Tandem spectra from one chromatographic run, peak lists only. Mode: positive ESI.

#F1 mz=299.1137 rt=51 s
105.0322 | 44
106.0330 | 7
123.0415 | 7
147.1157 | 6
167.1426 | 7
177.0884 | 100
177.1134 | 7
178.0934 | 17
184.0596 | 8
239.2329 | 6
257.2469 | 17
275.2608 | 12
279.0521 | 7
284.0594 | 6

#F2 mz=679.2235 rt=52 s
149.0585 | 3
181.0296 | 4
197.0082 | 3
210.1288 | 3
305.0166 | 3
321.1089 | 3
336.0861 | 3
337.1022 | 47
338.1045 | 15
363.6708 | 4
365.1316 | 100
366.1363 | 21
522.0104 | 3
593.3629 | 3

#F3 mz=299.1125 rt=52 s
105.0320 | 42
109.0994 | 12
117.0924 | 7
123.0434 | 7
151.0018 | 7
161.0735 | 7
177.0878 | 100
178.0907 | 20
239.2229 | 11
255.2293 | 8
257.2409 | 8
258.2524 | 7
268.1640 | 8
275.2531 | 11

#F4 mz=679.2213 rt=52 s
123.0393 | 3
164.0724 | 3
179.0023 | 3
206.0249 | 4
216.0199 | 4
337.1023 | 78
338.1076 | 16
339.0995 | 3
365.1335 | 100
366.1343 | 47
367.1385 | 4
369.8886 | 3
578.0348 | 3
621.9431 | 3

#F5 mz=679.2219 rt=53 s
214.1742 | 2
215.0246 | 2
233.0789 | 2
243.0914 | 2
337.1013 | 55
338.1063 | 19
365.1336 | 100
366.1371 | 25
367.1406 | 3
377.1468 | 2
425.1319 | 2
455.0320 | 2
544.1159 | 2
614.5082 | 2

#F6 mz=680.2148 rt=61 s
105.0308 | 3
110.9765 | 3
164.0826 | 2
247.9356 | 3
337.1022 | 54
338.1040 | 11
339.1109 | 3
365.1328 | 100
365.1881 | 2
366.1361 | 18
367.1403 | 5
512.1146 | 2
563.9575 | 2
564.5620 | 3

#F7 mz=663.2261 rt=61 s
191.0543 | 7
197.0111 | 12
286.9587 | 6
327.0072 | 8
338.1012 | 7
365.1320 | 100
366.1361 | 32
389.0465 | 9
417.0867 | 7
459.6710 | 7
481.3313 | 8
542.2304 | 8
561.6275 | 7
586.5157 | 8

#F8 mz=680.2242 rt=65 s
105.0337 | 4
163.0706 | 4
291.0652 | 3
294.9721 | 4
295.0609 | 3
337.1015 | 93
338.1053 | 7
339.1060 | 5
354.0782 | 4
365.1328 | 100
366.1370 | 32
367.1429 | 7
428.1174 | 4
514.9618 | 4

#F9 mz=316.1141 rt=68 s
105.0316 | 34
106.0358 | 6
123.0395 | 4
147.9827 | 4
149.0576 | 100
150.0597 | 16
151.0611 | 4
177.0884 | 60
178.0930 | 7
181.0885 | 4
211.1271 | 4
222.0785 | 4
264.1195 | 4
292.0599 | 5

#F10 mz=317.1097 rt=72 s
97.0679 | 5
105.0329 | 49
106.0375 | 14
115.0683 | 5
149.0027 | 5
149.0581 | 100
150.0609 | 25
153.0462 | 5
177.0886 | 75
178.0925 | 17
194.0696 | 6
258.1439 | 5
263.2382 | 5
315.1869 | 5

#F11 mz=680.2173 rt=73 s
197.0111 | 3
243.1008 | 4
283.1891 | 3
295.0610 | 3
337.1021 | 68
338.1058 | 13
339.1087 | 3
341.1276 | 3
348.1142 | 4
365.1325 | 100
366.1363 | 28
367.1353 | 6
399.0709 | 4
492.1169 | 3

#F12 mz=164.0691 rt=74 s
100.9850 | 12
105.0308 | 100
106.0343 | 26
107.0862 | 15
117.0538 | 14
119.0866 | 11
125.9802 | 13
145.0996 | 12
146.0399 | 15

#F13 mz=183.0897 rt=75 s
97.9675 | 100
99.1177 | 42
109.0642 | 38
121.0648 | 50
121.0954 | 43
123.0424 | 48
131.9707 | 43
140.9576 | 47
141.9570 | 75
149.1119 | 42
152.0738 | 47
158.0574 | 47
160.0734 | 52
165.0543 | 58

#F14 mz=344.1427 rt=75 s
105.0318 | 49
106.0342 | 8
143.1091 | 3
157.0766 | 3
163.0731 | 100
164.0755 | 20
183.0959 | 21
184.0980 | 3
218.0820 | 3
227.1588 | 3
238.0466 | 3
259.1031 | 3
324.9503 | 3
325.0614 | 3

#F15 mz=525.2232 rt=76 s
151.0360 | 7
176.1068 | 8
181.0778 | 7
237.0385 | 6
265.1512 | 7
311.2917 | 6
331.1439 | 7
337.1193 | 6
338.0974 | 11
342.0571 | 7
365.1337 | 100
366.1351 | 24
367.1293 | 8
385.1287 | 7

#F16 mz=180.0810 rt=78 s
87.0177 | 40
97.9651 | 63
105.0336 | 50
106.0360 | 42
125.0937 | 42
139.9637 | 43
143.1074 | 100
143.9594 | 40
150.0311 | 43
159.9663 | 53
164.9854 | 40
170.0779 | 40
172.0537 | 40
178.0918 | 95

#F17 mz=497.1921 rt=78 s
177.0844 | 8
183.0992 | 6
217.0528 | 6
225.0393 | 6
304.0557 | 7
337.1024 | 100
337.2865 | 6
338.1039 | 30
339.1366 | 6
349.1090 | 6
351.1626 | 6
365.1329 | 13
416.1209 | 6
437.1823 | 6

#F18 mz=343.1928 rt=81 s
105.0317 | 38
106.0382 | 3
163.0729 | 100
164.0768 | 11
165.0773 | 2
181.0886 | 3
183.0972 | 41
184.1019 | 7
185.1158 | 3
217.0795 | 2
239.1062 | 2
261.0333 | 3
263.0899 | 3
341.2651 | 3

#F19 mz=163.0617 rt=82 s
85.9177 | 6
91.0527 | 6
98.9712 | 15
105.0318 | 100
106.0369 | 16
115.0405 | 9
116.9742 | 6
117.0193 | 7
118.0453 | 8
125.0277 | 6
131.9776 | 8
133.0991 | 6
143.9928 | 7
153.0290 | 8

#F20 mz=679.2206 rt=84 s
281.0117 | 3
282.8912 | 3
337.1018 | 66
337.7538 | 3
338.1040 | 17
339.0988 | 3
348.1882 | 3
365.1342 | 100
366.1367 | 34
367.1320 | 7
381.1089 | 3
506.0406 | 3
535.4920 | 3
565.3887 | 3

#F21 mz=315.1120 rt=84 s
105.0305 | 55
106.0354 | 5
125.0921 | 4
129.0183 | 5
140.9859 | 5
149.0581 | 100
150.0587 | 14
157.0852 | 5
177.0881 | 62
178.0896 | 9
183.0989 | 5
189.0889 | 5
281.1650 | 5
313.1557 | 7

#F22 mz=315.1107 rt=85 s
105.0322 | 35
106.0340 | 3
124.0470 | 2
149.0574 | 100
150.0606 | 11
157.0839 | 2
177.0887 | 50
178.0909 | 6
196.0466 | 2
231.0376 | 2
234.0573 | 2
261.0042 | 2
292.0530 | 2
313.1599 | 6

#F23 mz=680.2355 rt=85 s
110.9743 | 3
181.0457 | 3
217.0790 | 3
305.9721 | 3
306.9989 | 3
337.1023 | 54
338.0535 | 3
338.1048 | 5
365.0256 | 3
365.1327 | 100
366.1346 | 30
367.1434 | 4
383.0913 | 8
617.0813 | 3

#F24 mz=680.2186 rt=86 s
217.9793 | 3
245.0265 | 4
262.1104 | 4
337.1020 | 66
338.1033 | 17
339.1164 | 3
365.1332 | 100
366.1373 | 23
367.1360 | 5
383.1018 | 4
384.0860 | 3
385.0997 | 3
559.5420 | 4
591.1422 | 3

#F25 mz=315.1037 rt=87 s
105.0313 | 31
123.0437 | 4
141.0899 | 4
143.1091 | 4
149.0580 | 100
150.0610 | 17
173.9946 | 5
177.0895 | 51
180.0946 | 4
192.9744 | 5
273.0342 | 4
275.2624 | 4
295.1395 | 4
313.1576 | 11

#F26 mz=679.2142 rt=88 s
147.0820 | 3
337.1009 | 50
338.1045 | 20
339.1127 | 3
340.1031 | 3
364.1145 | 3
365.1320 | 100
365.1943 | 3
366.1347 | 18
367.1442 | 4
427.5210 | 3
447.1106 | 3
536.4401 | 3
628.1363 | 3

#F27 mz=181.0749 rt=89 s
97.9664 | 58
113.9600 | 44
124.0425 | 30
139.0357 | 29
139.0826 | 29
139.9585 | 62
141.9567 | 100
143.0995 | 30
159.9685 | 58
163.1416 | 30
165.0854 | 56
166.0929 | 33
171.0801 | 32
173.0465 | 32

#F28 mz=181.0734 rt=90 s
97.0423 | 42
97.9662 | 67
99.0780 | 38
113.9614 | 73
123.0405 | 47
141.9553 | 78
145.0468 | 42
153.9798 | 43
154.0464 | 37
155.1018 | 40
159.9633 | 100
164.0749 | 38
171.0816 | 45
179.0659 | 65

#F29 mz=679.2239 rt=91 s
106.0378 | 3
197.0193 | 4
337.1026 | 72
338.1021 | 14
339.1026 | 4
344.1487 | 4
365.1339 | 100
365.9720 | 4
366.1345 | 36
366.3372 | 4
367.1387 | 16
389.8741 | 4
431.0346 | 4
547.0322 | 4

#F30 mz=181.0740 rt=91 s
97.9673 | 78
123.0429 | 78
124.0469 | 59
124.0824 | 59
134.0618 | 43
140.0515 | 44
141.9577 | 73
147.0413 | 40
159.9682 | 100
164.9419 | 38
165.0880 | 60
166.0546 | 43
179.0625 | 73
179.1148 | 38

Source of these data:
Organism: Homo sapiens
Mass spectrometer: maXis
Material: skin swab
Study: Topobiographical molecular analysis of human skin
